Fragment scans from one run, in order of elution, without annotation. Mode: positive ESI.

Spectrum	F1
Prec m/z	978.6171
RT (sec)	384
184.0723 (I=1289)
784.5836 (I=10000)
978.6128 (I=1725)

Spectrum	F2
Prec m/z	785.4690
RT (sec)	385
86.0983 (I=210)
125.0001 (I=552)
184.0736 (I=10000)
185.0762 (I=2680)
783.0978 (I=1022)

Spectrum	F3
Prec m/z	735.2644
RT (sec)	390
125.0011 (I=601)
184.0744 (I=10000)
185.0769 (I=809)
496.3400 (I=206)

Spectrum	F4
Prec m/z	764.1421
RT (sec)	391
184.0755 (I=1190)
253.2583 (I=244)
462.3379 (I=439)
548.5466 (I=359)
570.5259 (I=2297)
579.5339 (I=10000)
580.5737 (I=492)
694.5278 (I=897)
705.4845 (I=362)

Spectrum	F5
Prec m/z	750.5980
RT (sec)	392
184.0740 (I=3075)
364.2610 (I=2559)
365.2644 (I=3600)
366.2678 (I=1756)
385.2744 (I=4372)
386.2781 (I=9071)
387.2797 (I=7482)
608.5118 (I=607)
609.5180 (I=3757)
750.5959 (I=10000)

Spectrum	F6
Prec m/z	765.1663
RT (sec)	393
146.9829 (I=450)
184.0715 (I=1384)
327.2885 (I=342)
367.1934 (I=363)
478.3276 (I=1639)
502.3291 (I=530)
579.5352 (I=10000)
580.5403 (I=5386)
705.4857 (I=1328)
706.4847 (I=575)

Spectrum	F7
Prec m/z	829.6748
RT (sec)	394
124.9996 (I=62)
184.0737 (I=3018)
185.0769 (I=135)
646.4939 (I=76)
770.4857 (I=232)
770.5443 (I=98)
770.5934 (I=163)
771.5995 (I=248)
811.6550 (I=136)
829.6746 (I=10000)

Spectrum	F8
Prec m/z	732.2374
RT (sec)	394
125.0006 (I=575)
184.0739 (I=10000)
185.0795 (I=431)
713.6080 (I=414)

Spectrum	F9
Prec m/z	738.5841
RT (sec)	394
184.0748 (I=1205)
184.0899 (I=153)
185.0760 (I=589)
185.0898 (I=119)
186.0769 (I=662)
187.0819 (I=280)
360.2543 (I=250)
597.5143 (I=573)
738.5826 (I=10000)

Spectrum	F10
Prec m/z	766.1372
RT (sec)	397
125.0017 (I=2500)
166.0633 (I=1074)
184.0731 (I=9468)
184.8549 (I=1071)
185.0726 (I=776)
496.3415 (I=1072)
504.3423 (I=1100)
577.5223 (I=1147)
580.5341 (I=1042)
760.5872 (I=10000)

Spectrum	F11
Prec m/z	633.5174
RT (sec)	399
81.0743 (I=1284)
95.0842 (I=695)
117.0763 (I=386)
227.1822 (I=1075)
299.1553 (I=3083)
305.2874 (I=4049)
633.5124 (I=10000)

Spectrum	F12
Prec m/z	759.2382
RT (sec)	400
86.0997 (I=263)
125.0029 (I=543)
184.0740 (I=10000)
185.0787 (I=1177)
740.6318 (I=474)

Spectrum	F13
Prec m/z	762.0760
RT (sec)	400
86.0991 (I=233)
125.0014 (I=500)
184.0748 (I=10000)
185.0774 (I=1783)
759.1725 (I=327)

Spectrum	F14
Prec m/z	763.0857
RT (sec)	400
86.0991 (I=217)
125.0007 (I=450)
184.0746 (I=10000)
185.0777 (I=2898)
186.0785 (I=1058)

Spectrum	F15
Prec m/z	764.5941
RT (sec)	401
184.0743 (I=1431)
185.0772 (I=684)
186.0784 (I=740)
187.0815 (I=171)
340.2849 (I=127)
579.5353 (I=6074)
764.5965 (I=10000)

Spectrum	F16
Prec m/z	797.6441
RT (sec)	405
125.0012 (I=955)
184.0745 (I=10000)
185.0774 (I=1355)
186.0776 (I=911)
504.3393 (I=342)
504.3555 (I=314)
522.3546 (I=493)
603.5273 (I=356)
786.5962 (I=4686)
795.0627 (I=332)

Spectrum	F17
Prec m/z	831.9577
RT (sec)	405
125.0027 (I=697)
184.0734 (I=10000)
185.0773 (I=1273)
186.0784 (I=851)
648.5769 (I=5561)
772.5598 (I=4854)
773.4845 (I=1041)
810.5989 (I=3653)
811.6013 (I=3732)
811.6371 (I=1066)

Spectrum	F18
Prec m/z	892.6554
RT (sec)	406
184.0701 (I=1339)
185.0734 (I=260)
264.2715 (I=233)
506.3631 (I=322)
526.3438 (I=219)
627.5477 (I=1594)
794.6920 (I=269)
834.5999 (I=10000)

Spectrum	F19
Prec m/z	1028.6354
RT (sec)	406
184.0768 (I=1221)
831.9545 (I=278)
834.5978 (I=10000)
1028.6284 (I=2629)

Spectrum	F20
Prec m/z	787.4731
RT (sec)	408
86.0989 (I=221)
125.0002 (I=593)
184.0737 (I=10000)
185.0760 (I=2512)
785.1085 (I=926)

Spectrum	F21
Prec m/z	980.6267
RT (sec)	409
184.0734 (I=1163)
786.5974 (I=10000)
980.6318 (I=1838)

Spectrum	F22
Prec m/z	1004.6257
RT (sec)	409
184.0735 (I=1564)
810.6003 (I=10000)
1004.6234 (I=2487)

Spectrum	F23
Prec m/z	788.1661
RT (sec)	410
86.0984 (I=236)
125.0001 (I=526)
184.0737 (I=10000)
185.0761 (I=1591)
785.1087 (I=346)

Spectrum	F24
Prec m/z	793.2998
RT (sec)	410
124.9997 (I=486)
184.0728 (I=5840)
185.0750 (I=1663)
354.2785 (I=455)
604.5464 (I=475)
651.4962 (I=370)
651.5354 (I=4661)
652.5369 (I=10000)
787.5908 (I=950)

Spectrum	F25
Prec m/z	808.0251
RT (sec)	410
184.0726 (I=10000)
185.0741 (I=1629)
552.3452 (I=889)
786.5638 (I=354)
786.6091 (I=3890)
787.5881 (I=531)
787.6153 (I=4421)

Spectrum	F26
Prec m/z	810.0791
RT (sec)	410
124.9994 (I=376)
184.0734 (I=10000)
791.6521 (I=340)

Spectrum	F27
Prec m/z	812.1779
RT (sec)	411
125.0004 (I=429)
184.0733 (I=10000)
185.0766 (I=1433)
809.0260 (I=248)
810.5972 (I=270)

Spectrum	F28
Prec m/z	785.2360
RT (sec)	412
184.0734 (I=10000)
185.0751 (I=958)
264.2714 (I=240)
724.5020 (I=265)
760.5795 (I=452)

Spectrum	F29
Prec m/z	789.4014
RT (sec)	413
125.0004 (I=346)
184.0734 (I=10000)
185.0762 (I=3506)
186.0777 (I=2114)
187.0807 (I=210)
787.1091 (I=444)

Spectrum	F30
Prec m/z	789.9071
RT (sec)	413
125.0003 (I=315)
184.0736 (I=10000)
185.0766 (I=4298)
186.0776 (I=2996)
187.0803 (I=411)
787.1072 (I=760)

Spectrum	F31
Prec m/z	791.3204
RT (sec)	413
125.0027 (I=731)
184.0739 (I=10000)
185.0767 (I=4302)
186.0764 (I=3464)
187.0863 (I=656)
605.5541 (I=1288)
606.5566 (I=1610)
786.6145 (I=550)
787.5980 (I=734)
789.6133 (I=1592)

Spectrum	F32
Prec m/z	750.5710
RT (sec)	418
184.0758 (I=1653)
359.2587 (I=10000)
361.2749 (I=3118)
364.2616 (I=1654)
387.2895 (I=3966)
390.2747 (I=1429)
392.2935 (I=6071)
482.2712 (I=1149)
609.5242 (I=4099)
748.1940 (I=734)

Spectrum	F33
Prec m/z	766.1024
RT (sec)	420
125.0001 (I=393)
184.0736 (I=8296)
263.2390 (I=1006)
306.2727 (I=434)
341.3025 (I=229)
504.3438 (I=975)
580.5413 (I=2639)
603.5334 (I=10000)
744.5815 (I=846)

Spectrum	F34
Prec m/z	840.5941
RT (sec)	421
184.0732 (I=2264)
185.0777 (I=655)
186.0802 (I=300)
655.5648 (I=1148)
657.5259 (I=772)
781.5104 (I=3576)
782.5662 (I=598)
782.6082 (I=354)
837.9789 (I=261)
840.5848 (I=10000)

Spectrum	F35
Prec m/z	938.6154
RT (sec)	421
184.0737 (I=1461)
195.0375 (I=356)
603.5391 (I=1024)
744.5896 (I=10000)
938.6053 (I=3743)

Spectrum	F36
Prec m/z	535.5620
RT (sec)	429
252.2681 (I=1005)
253.2720 (I=905)
264.2688 (I=9440)
265.2722 (I=10000)
282.2790 (I=1289)
283.2831 (I=1454)
505.5151 (I=558)
517.5175 (I=2017)

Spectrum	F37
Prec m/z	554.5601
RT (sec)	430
252.2729 (I=483)
253.2723 (I=299)
264.2691 (I=2192)
265.2722 (I=3662)
266.2753 (I=1945)
282.2866 (I=329)
283.2819 (I=747)
506.5229 (I=341)
518.5192 (I=999)
536.5291 (I=10000)

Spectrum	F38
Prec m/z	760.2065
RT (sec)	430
125.0006 (I=487)
184.0743 (I=10000)
741.6389 (I=1000)

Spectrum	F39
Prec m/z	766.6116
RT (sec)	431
184.0742 (I=1786)
185.0763 (I=691)
186.0788 (I=548)
187.0900 (I=146)
579.5292 (I=150)
580.5324 (I=243)
581.5234 (I=150)
581.5459 (I=1407)
625.5534 (I=447)
766.6107 (I=10000)

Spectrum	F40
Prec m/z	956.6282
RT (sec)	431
184.0742 (I=1234)
762.6014 (I=10000)
956.6301 (I=2705)

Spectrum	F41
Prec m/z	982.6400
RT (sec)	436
184.0737 (I=1133)
788.6157 (I=10000)
982.6404 (I=2135)

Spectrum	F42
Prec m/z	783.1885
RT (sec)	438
133.1030 (I=737)
184.0739 (I=3652)
203.1796 (I=1820)
294.3203 (I=4016)
307.3021 (I=746)
361.2748 (I=10000)
392.2941 (I=4578)
589.0687 (I=517)

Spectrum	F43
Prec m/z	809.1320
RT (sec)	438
125.0001 (I=705)
184.0737 (I=10000)
185.0776 (I=2393)
624.5643 (I=1089)
625.5733 (I=2345)
749.5688 (I=3830)
784.6571 (I=732)
789.6102 (I=2087)
789.6292 (I=1632)
807.6307 (I=1898)

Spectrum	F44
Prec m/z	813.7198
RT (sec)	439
125.0003 (I=328)
184.0741 (I=10000)
185.0767 (I=3283)
186.0780 (I=1150)
795.6642 (I=646)
811.0949 (I=420)

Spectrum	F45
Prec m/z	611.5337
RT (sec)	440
67.0575 (I=58)
97.0628 (I=70)
97.1004 (I=211)
185.1385 (I=388)
285.2245 (I=120)
307.3000 (I=2327)
611.5415 (I=10000)

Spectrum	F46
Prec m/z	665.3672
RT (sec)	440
215.1446 (I=1095)
225.0686 (I=471)
271.2098 (I=518)
335.1786 (I=2467)
503.2834 (I=529)
549.2524 (I=1749)
567.2651 (I=1805)
605.3168 (I=10000)
623.3251 (I=3533)
665.3640 (I=406)

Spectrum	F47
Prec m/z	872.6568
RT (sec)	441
184.0736 (I=2170)
813.5609 (I=265)
814.6321 (I=6201)
848.6458 (I=208)
872.6517 (I=10000)

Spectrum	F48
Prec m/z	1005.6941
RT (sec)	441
184.0733 (I=1390)
811.6680 (I=10000)
1005.6940 (I=1735)

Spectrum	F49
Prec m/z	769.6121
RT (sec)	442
184.0748 (I=1054)
185.0810 (I=241)
262.2540 (I=494)
311.2986 (I=281)
610.5935 (I=2205)
628.5322 (I=266)
628.6026 (I=6982)
710.5295 (I=425)
751.6080 (I=1141)
769.6151 (I=10000)

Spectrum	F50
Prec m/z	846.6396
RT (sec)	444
184.0736 (I=1377)
641.5903 (I=66)
663.5632 (I=143)
786.5534 (I=75)
787.5585 (I=746)
788.6174 (I=2827)
846.6365 (I=10000)

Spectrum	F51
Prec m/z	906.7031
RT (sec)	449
184.0736 (I=1924)
490.3530 (I=230)
490.3646 (I=507)
789.6351 (I=292)
821.6439 (I=1471)
845.9689 (I=242)
848.6537 (I=10000)
906.7020 (I=2620)

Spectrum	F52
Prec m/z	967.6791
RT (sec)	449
184.0732 (I=1560)
772.6083 (I=275)
773.6520 (I=10000)
967.6744 (I=3269)

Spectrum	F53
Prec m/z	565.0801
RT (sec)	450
116.9682 (I=331)
195.0355 (I=3354)
268.9465 (I=263)
310.9984 (I=366)
329.0063 (I=1531)
353.0489 (I=264)
371.0542 (I=10000)
565.0820 (I=977)

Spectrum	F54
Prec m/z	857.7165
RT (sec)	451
184.0735 (I=2411)
799.6666 (I=10000)
857.7109 (I=5332)

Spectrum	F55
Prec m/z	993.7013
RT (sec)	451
184.0735 (I=1365)
799.6661 (I=10000)
993.6964 (I=2405)

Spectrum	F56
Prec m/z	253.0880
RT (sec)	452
59.0647 (I=5161)
88.9409 (I=257)
114.9526 (I=525)
116.9687 (I=8960)
134.9785 (I=834)
152.9897 (I=504)
195.0359 (I=10000)
253.0870 (I=1753)

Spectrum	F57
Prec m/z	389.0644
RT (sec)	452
116.9688 (I=3630)
134.9797 (I=511)
195.0362 (I=10000)
329.0051 (I=286)
371.0547 (I=1774)
389.0662 (I=580)

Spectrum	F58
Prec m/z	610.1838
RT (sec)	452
221.0847 (I=915)
266.9995 (I=799)
281.0506 (I=1012)
355.0693 (I=4705)
400.9844 (I=649)
415.0371 (I=397)
489.0596 (I=299)
577.1210 (I=200)
608.2725 (I=207)
610.1827 (I=10000)

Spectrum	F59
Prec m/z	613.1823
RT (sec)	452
223.0880 (I=471)
269.9947 (I=489)
283.0465 (I=842)
355.0685 (I=1899)
356.0764 (I=883)
357.0714 (I=2018)
358.0699 (I=2418)
403.9940 (I=704)
580.1262 (I=506)
613.1826 (I=10000)

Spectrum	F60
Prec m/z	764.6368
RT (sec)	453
184.0757 (I=1193)
184.0913 (I=292)
185.0797 (I=533)
262.2536 (I=1155)
551.3363 (I=237)
579.5374 (I=10000)
584.5634 (I=306)
607.3800 (I=249)
663.4658 (I=386)

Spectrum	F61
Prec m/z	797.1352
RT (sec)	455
184.0744 (I=10000)
737.5435 (I=921)

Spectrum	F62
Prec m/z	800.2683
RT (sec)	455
125.0011 (I=590)
184.0734 (I=10000)
185.0757 (I=400)
781.6630 (I=244)
782.6526 (I=341)
797.1714 (I=295)
798.1387 (I=517)

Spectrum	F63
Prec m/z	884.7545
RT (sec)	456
86.0978 (I=403)
184.0745 (I=948)
813.6824 (I=462)
825.5710 (I=586)
825.6792 (I=534)
826.6281 (I=543)
826.6553 (I=1638)
874.6435 (I=231)
874.6724 (I=443)
884.7543 (I=10000)

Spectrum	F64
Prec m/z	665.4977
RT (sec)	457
384.1445 (I=883)
440.2047 (I=1523)
441.2074 (I=1199)
495.2658 (I=1086)
496.2678 (I=4095)
497.2722 (I=6313)
552.3310 (I=3338)
553.3340 (I=6684)
608.3958 (I=1995)
609.3969 (I=10000)

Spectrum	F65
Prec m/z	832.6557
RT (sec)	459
125.0001 (I=247)
184.0730 (I=1962)
612.6094 (I=833)
630.6172 (I=727)
774.6359 (I=806)
792.5651 (I=254)
795.6706 (I=314)
803.1236 (I=555)
813.6831 (I=357)
832.6591 (I=10000)

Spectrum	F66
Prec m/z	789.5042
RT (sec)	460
125.0016 (I=295)
184.0737 (I=10000)
185.0761 (I=1997)
186.0786 (I=855)
771.6680 (I=421)
787.1823 (I=374)
787.6682 (I=346)

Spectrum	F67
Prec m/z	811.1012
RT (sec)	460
184.0730 (I=988)
626.5797 (I=9207)
627.5870 (I=6128)
750.5747 (I=6436)
751.5780 (I=10000)
751.6392 (I=288)
808.1097 (I=598)

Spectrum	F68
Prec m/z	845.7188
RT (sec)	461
184.0731 (I=3298)
652.5999 (I=1205)
776.5901 (I=1342)
787.6105 (I=472)
787.6657 (I=10000)
835.6641 (I=422)
845.7159 (I=3481)

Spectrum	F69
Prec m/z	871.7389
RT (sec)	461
184.0744 (I=1993)
811.0702 (I=208)
812.5703 (I=323)
813.6802 (I=10000)
871.7333 (I=1405)

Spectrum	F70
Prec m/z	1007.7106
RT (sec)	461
184.0733 (I=1267)
813.6808 (I=10000)
1007.7087 (I=1782)

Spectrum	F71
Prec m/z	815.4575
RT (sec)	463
125.0004 (I=317)
184.0735 (I=10000)
185.0765 (I=2466)
186.0781 (I=767)
797.6800 (I=405)
813.1037 (I=509)

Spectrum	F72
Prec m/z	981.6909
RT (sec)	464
184.0732 (I=1654)
787.5961 (I=248)
787.6695 (I=10000)
981.6991 (I=2209)

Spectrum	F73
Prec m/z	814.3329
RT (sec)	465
125.0004 (I=403)
184.0737 (I=10000)
185.0777 (I=636)
795.6725 (I=369)
796.6752 (I=306)
811.1042 (I=246)
812.1119 (I=327)

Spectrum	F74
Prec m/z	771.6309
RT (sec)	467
184.0747 (I=551)
264.2672 (I=516)
390.3720 (I=281)
612.6080 (I=3462)
630.6183 (I=9966)
710.5811 (I=678)
753.6234 (I=1615)
771.6279 (I=10000)

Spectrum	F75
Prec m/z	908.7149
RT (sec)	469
184.0738 (I=1003)
850.6686 (I=10000)
908.7216 (I=1454)

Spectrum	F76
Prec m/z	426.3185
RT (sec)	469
86.0983 (I=105)
136.9430 (I=354)
162.9468 (I=2242)
180.9693 (I=153)
184.0731 (I=359)
222.0195 (I=920)
262.2560 (I=1050)
417.3149 (I=3513)
426.3207 (I=10000)

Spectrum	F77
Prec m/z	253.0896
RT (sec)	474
59.0641 (I=5220)
88.9386 (I=457)
114.9518 (I=801)
116.9690 (I=8252)
134.9795 (I=712)
152.9871 (I=461)
195.0366 (I=10000)
253.0902 (I=561)

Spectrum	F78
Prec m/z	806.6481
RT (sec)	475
184.0734 (I=1993)
185.0771 (I=188)
186.0774 (I=273)
361.2715 (I=600)
387.2909 (I=154)
420.3225 (I=130)
446.3344 (I=407)
665.5842 (I=296)
747.6136 (I=177)
806.6441 (I=10000)

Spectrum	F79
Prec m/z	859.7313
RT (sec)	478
184.0733 (I=3413)
783.6754 (I=299)
801.6824 (I=10000)
852.6783 (I=432)
859.7231 (I=5806)

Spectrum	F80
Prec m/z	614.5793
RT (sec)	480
313.2746 (I=1174)
314.2777 (I=2179)
315.2806 (I=1250)
339.2893 (I=1097)
340.2940 (I=2137)
341.2962 (I=1700)
577.5220 (I=320)
578.5240 (I=420)
579.5262 (I=10000)
597.5365 (I=731)

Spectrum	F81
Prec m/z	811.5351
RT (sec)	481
184.0731 (I=4798)
217.0178 (I=4386)
262.2546 (I=1104)
613.6089 (I=947)
617.5127 (I=10000)
617.5664 (I=1159)
628.5963 (I=961)
631.6207 (I=4092)
793.6747 (I=8772)
811.5444 (I=6219)

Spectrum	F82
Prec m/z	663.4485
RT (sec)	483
288.2395 (I=188)
341.3101 (I=1633)
342.3097 (I=1090)
361.2818 (I=1610)
495.2673 (I=4636)
551.3212 (I=3928)
607.3834 (I=3215)
607.4087 (I=2334)
646.5496 (I=749)
663.4509 (I=10000)

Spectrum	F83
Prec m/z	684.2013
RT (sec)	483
147.0684 (I=164)
207.0330 (I=319)
221.0839 (I=576)
266.9987 (I=396)
281.0516 (I=464)
341.0167 (I=1831)
355.0704 (I=1608)
400.9819 (I=282)
429.0895 (I=3135)
684.2034 (I=10000)

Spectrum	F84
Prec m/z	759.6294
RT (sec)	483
184.0729 (I=10000)
185.0791 (I=1753)
264.2713 (I=371)
429.0930 (I=315)
600.6096 (I=1270)
600.6292 (I=512)
618.6171 (I=4462)
698.5886 (I=782)
757.1508 (I=470)
759.6346 (I=8407)

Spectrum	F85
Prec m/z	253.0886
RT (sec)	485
59.0646 (I=4160)
88.9383 (I=214)
114.9532 (I=320)
116.9688 (I=7300)
134.9793 (I=609)
152.9889 (I=271)
195.0363 (I=10000)
253.0885 (I=840)

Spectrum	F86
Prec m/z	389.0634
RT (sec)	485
116.9690 (I=3311)
134.9789 (I=481)
152.9889 (I=217)
195.0364 (I=10000)
371.0551 (I=1732)
389.0644 (I=522)

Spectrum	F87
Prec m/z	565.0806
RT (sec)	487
116.9685 (I=396)
195.0359 (I=2646)
268.9499 (I=230)
310.9964 (I=696)
329.0077 (I=1442)
353.0476 (I=275)
371.0531 (I=10000)
565.0848 (I=608)

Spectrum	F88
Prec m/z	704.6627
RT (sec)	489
59.0648 (I=944)
184.0714 (I=2369)
185.0739 (I=921)
369.3526 (I=488)
628.5991 (I=318)
702.4415 (I=168)
704.6713 (I=10000)

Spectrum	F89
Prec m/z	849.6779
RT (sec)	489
146.9799 (I=59)
184.0734 (I=283)
185.0776 (I=63)
666.6136 (I=1099)
666.6685 (I=75)
790.6050 (I=1846)
849.6756 (I=10000)

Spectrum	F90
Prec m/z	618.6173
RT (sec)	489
250.2541 (I=1532)
252.2734 (I=529)
264.2699 (I=2922)
264.2947 (I=155)
282.2800 (I=400)
354.3757 (I=269)
588.5978 (I=231)
600.6118 (I=1025)
600.6314 (I=350)
618.6143 (I=10000)

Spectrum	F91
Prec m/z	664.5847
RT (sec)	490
264.2671 (I=1840)
337.2742 (I=2078)
339.2838 (I=2595)
367.3236 (I=2610)
608.4108 (I=3987)
629.5396 (I=8779)
646.6080 (I=5430)
646.6326 (I=1849)
647.5504 (I=4729)
664.5776 (I=10000)

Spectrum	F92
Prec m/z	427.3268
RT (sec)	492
118.9213 (I=637)
162.9465 (I=2649)
222.0209 (I=978)
232.9803 (I=1782)
233.0078 (I=446)
264.2577 (I=712)
264.2726 (I=1423)
418.3192 (I=4883)
427.3288 (I=10000)

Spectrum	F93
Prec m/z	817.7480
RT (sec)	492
125.0006 (I=261)
184.0741 (I=10000)
185.0765 (I=3134)
186.0781 (I=1154)
799.6929 (I=621)
815.1151 (I=588)
815.7008 (I=222)

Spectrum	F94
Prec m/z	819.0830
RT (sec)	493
86.0993 (I=239)
124.9995 (I=363)
184.0734 (I=10000)
185.0766 (I=4745)
186.0777 (I=2645)
187.0803 (I=343)
816.1215 (I=344)
817.4357 (I=229)

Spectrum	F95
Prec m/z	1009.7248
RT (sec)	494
184.0732 (I=1399)
815.6993 (I=10000)
841.6148 (I=437)
1009.7322 (I=2074)

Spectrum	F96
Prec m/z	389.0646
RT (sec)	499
116.9688 (I=3364)
134.9790 (I=453)
152.9889 (I=242)
195.0362 (I=10000)
371.0546 (I=1752)
389.0632 (I=503)

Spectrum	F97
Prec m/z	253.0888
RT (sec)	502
59.0645 (I=4282)
88.9381 (I=248)
114.9558 (I=301)
116.9688 (I=7573)
134.9790 (I=577)
152.9870 (I=274)
195.0360 (I=10000)
253.0886 (I=1032)

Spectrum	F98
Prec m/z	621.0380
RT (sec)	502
146.8678 (I=236)
232.9841 (I=989)
324.9108 (I=2045)
427.0131 (I=10000)
445.0193 (I=1231)
516.9201 (I=590)
603.0309 (I=4436)
603.0593 (I=318)
621.0390 (I=6626)

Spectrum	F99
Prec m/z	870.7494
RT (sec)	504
59.0650 (I=416)
184.0732 (I=2409)
632.6340 (I=595)
668.6322 (I=318)
676.6261 (I=499)
792.6232 (I=627)
794.6854 (I=1498)
812.6916 (I=240)
851.6782 (I=361)
870.7449 (I=10000)

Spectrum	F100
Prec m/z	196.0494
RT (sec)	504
88.9379 (I=1640)
89.9436 (I=536)
113.9516 (I=478)
114.9502 (I=744)
116.9687 (I=9824)
117.9716 (I=10000)
134.9798 (I=706)
152.9885 (I=537)
153.9937 (I=444)
154.9768 (I=795)

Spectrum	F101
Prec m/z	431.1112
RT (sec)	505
116.9686 (I=1743)
134.9788 (I=318)
195.0358 (I=5894)
237.0820 (I=10000)
431.1075 (I=948)

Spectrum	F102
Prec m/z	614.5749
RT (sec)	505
264.2668 (I=343)
264.2849 (I=257)
265.2668 (I=454)
281.0156 (I=202)
313.2719 (I=1208)
327.2810 (I=205)
341.3051 (I=1163)
563.3373 (I=859)
579.5353 (I=10000)
614.5683 (I=1692)

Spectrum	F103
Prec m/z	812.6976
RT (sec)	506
184.0729 (I=6899)
185.0776 (I=535)
264.2692 (I=1807)
614.6163 (I=1342)
616.6418 (I=538)
627.5339 (I=1841)
632.6351 (I=3886)
671.6295 (I=4147)
753.5853 (I=522)
794.6837 (I=10000)

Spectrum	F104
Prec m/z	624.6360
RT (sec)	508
236.2353 (I=365)
237.2421 (I=327)
251.2516 (I=321)
264.2694 (I=1936)
265.2711 (I=2549)
266.2727 (I=832)
282.2788 (I=353)
283.2849 (I=394)
588.5908 (I=702)
606.6071 (I=10000)

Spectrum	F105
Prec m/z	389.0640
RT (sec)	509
116.9690 (I=3469)
134.9786 (I=504)
152.9895 (I=212)
195.0364 (I=10000)
371.0542 (I=1661)
389.0657 (I=487)

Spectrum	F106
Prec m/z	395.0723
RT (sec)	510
98.9394 (I=416)
116.9677 (I=1384)
140.9881 (I=1115)
195.0371 (I=743)
195.0536 (I=477)
201.0449 (I=10000)
219.0598 (I=787)
294.0060 (I=781)
335.0479 (I=1112)
395.0757 (I=6060)

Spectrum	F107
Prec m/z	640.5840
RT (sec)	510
195.0438 (I=663)
313.2631 (I=526)
339.2932 (I=1571)
341.3026 (I=1646)
367.3190 (I=683)
395.3535 (I=472)
605.5466 (I=10000)
605.5884 (I=1138)
623.5643 (I=1631)
640.5815 (I=2405)

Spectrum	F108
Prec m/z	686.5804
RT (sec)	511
252.2655 (I=379)
686.5861 (I=10000)

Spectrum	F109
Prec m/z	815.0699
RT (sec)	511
184.0738 (I=461)
324.9054 (I=627)
427.0132 (I=5835)
603.0294 (I=10000)
621.0404 (I=9771)
634.6583 (I=477)
652.6652 (I=944)
797.0629 (I=7510)
797.1194 (I=491)
815.0714 (I=3918)

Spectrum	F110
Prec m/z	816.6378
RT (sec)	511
116.9683 (I=234)
184.0738 (I=10000)
185.0756 (I=1016)
195.0361 (I=4944)
622.6221 (I=275)
654.6479 (I=211)
757.5117 (I=522)
758.5642 (I=374)
798.6984 (I=642)

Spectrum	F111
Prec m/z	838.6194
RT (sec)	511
184.0739 (I=284)
217.0205 (I=881)
642.5795 (I=297)
644.5947 (I=10000)
655.6151 (I=1690)
655.6528 (I=254)
761.5109 (I=364)
773.5363 (I=591)
778.6080 (I=817)
779.6110 (I=3200)

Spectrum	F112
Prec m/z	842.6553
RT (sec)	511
116.9692 (I=431)
184.0733 (I=1510)
195.0357 (I=6494)
630.6179 (I=388)
644.5953 (I=392)
657.5933 (I=198)
782.5344 (I=486)
784.5815 (I=189)
840.0524 (I=168)
842.6675 (I=10000)

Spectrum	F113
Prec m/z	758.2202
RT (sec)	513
147.0659 (I=200)
221.0836 (I=318)
281.0506 (I=1923)
326.9650 (I=149)
341.0176 (I=795)
355.0698 (I=574)
415.0377 (I=590)
429.0885 (I=894)
503.1057 (I=1357)
758.2198 (I=10000)

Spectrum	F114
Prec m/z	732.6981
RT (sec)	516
59.0642 (I=2778)
59.0756 (I=544)
184.0730 (I=9808)
369.3533 (I=1360)
672.5989 (I=4076)
672.6483 (I=611)
732.6998 (I=10000)

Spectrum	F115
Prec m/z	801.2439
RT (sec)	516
217.0221 (I=5835)
218.0249 (I=3452)
413.0507 (I=6860)
588.0231 (I=3936)
589.0562 (I=9297)
607.0859 (I=5278)
658.9814 (I=10000)
741.0045 (I=8130)
783.0812 (I=6724)
801.2389 (I=4688)

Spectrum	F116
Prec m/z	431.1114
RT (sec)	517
116.9676 (I=1799)
134.9791 (I=324)
195.0362 (I=6343)
237.0822 (I=10000)
431.1084 (I=724)

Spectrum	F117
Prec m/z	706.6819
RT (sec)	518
59.0657 (I=1545)
333.2763 (I=724)
339.2911 (I=654)
385.3458 (I=1183)
629.5384 (I=452)
630.6191 (I=711)
671.5538 (I=1421)
671.5963 (I=374)
689.5848 (I=710)
706.6816 (I=10000)

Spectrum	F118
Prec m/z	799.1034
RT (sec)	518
217.0181 (I=5010)
393.0394 (I=238)
411.0464 (I=10000)
587.0517 (I=1718)
605.0731 (I=2939)
781.0799 (I=798)
799.1064 (I=1265)

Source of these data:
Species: Homo sapiens
Study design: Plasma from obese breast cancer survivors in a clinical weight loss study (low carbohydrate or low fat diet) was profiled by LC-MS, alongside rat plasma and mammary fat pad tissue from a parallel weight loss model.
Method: QTOF positive mode
Material: plasma
Project: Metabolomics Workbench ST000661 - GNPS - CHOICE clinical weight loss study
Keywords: Metabolomics Workbench, ST000661, MS analysis
MassIVE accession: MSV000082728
